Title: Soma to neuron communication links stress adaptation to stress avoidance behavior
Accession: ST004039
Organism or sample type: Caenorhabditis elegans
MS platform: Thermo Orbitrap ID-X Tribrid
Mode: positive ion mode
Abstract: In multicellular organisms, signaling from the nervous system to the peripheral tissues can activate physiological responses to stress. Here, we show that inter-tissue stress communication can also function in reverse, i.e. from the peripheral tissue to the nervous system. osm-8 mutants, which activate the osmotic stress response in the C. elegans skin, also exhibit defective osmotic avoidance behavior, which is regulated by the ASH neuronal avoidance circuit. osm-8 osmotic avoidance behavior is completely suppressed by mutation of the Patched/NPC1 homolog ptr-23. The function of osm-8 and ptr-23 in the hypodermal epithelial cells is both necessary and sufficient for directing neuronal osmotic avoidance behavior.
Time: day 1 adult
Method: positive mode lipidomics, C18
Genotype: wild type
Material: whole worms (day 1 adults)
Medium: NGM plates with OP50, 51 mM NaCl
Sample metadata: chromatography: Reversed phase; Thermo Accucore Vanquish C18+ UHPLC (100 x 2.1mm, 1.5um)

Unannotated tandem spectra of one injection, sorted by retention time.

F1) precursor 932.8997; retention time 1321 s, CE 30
HIGH:
216.897	493.453	589.059	618.558	619.559	633.581	647.595

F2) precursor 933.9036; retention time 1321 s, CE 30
HIGH:
117.532	155.616	214.712	269.927	619.573

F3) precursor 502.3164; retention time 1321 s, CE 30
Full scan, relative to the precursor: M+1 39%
HIGH:
88.112	102.128	382.913
MID:
177.924

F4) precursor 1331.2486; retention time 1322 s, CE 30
HIGH:
149.133	161.133	163.149	189.163	254.724	317.849	330.760	1150.299

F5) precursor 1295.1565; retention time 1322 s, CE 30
HIGH:
184.215	310.913

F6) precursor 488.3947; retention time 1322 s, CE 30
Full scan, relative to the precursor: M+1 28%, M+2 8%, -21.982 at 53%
HIGH:
74.096	88.112	109.993	329.997	485.262

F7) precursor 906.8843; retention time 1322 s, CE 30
HIGH:
95.086	107.139	228.718	287.672	605.551

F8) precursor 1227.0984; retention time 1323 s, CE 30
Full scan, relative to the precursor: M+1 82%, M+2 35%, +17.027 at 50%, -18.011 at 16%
HIGH:
191.148	211.142	274.959	652.186

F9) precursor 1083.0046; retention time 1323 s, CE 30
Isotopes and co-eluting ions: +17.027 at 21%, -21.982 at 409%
HIGH:
119.852	192.997	238.681	955.855

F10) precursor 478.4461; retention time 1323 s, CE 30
HIGH:
88.112

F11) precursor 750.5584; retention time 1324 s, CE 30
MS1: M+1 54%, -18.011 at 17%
HIGH:
88.112
LOW:
220.764	294.180	406.759

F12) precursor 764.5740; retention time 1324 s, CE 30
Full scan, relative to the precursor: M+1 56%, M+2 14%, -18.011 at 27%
HIGH:
102.128
LOW:
90.874	247.898	641.537
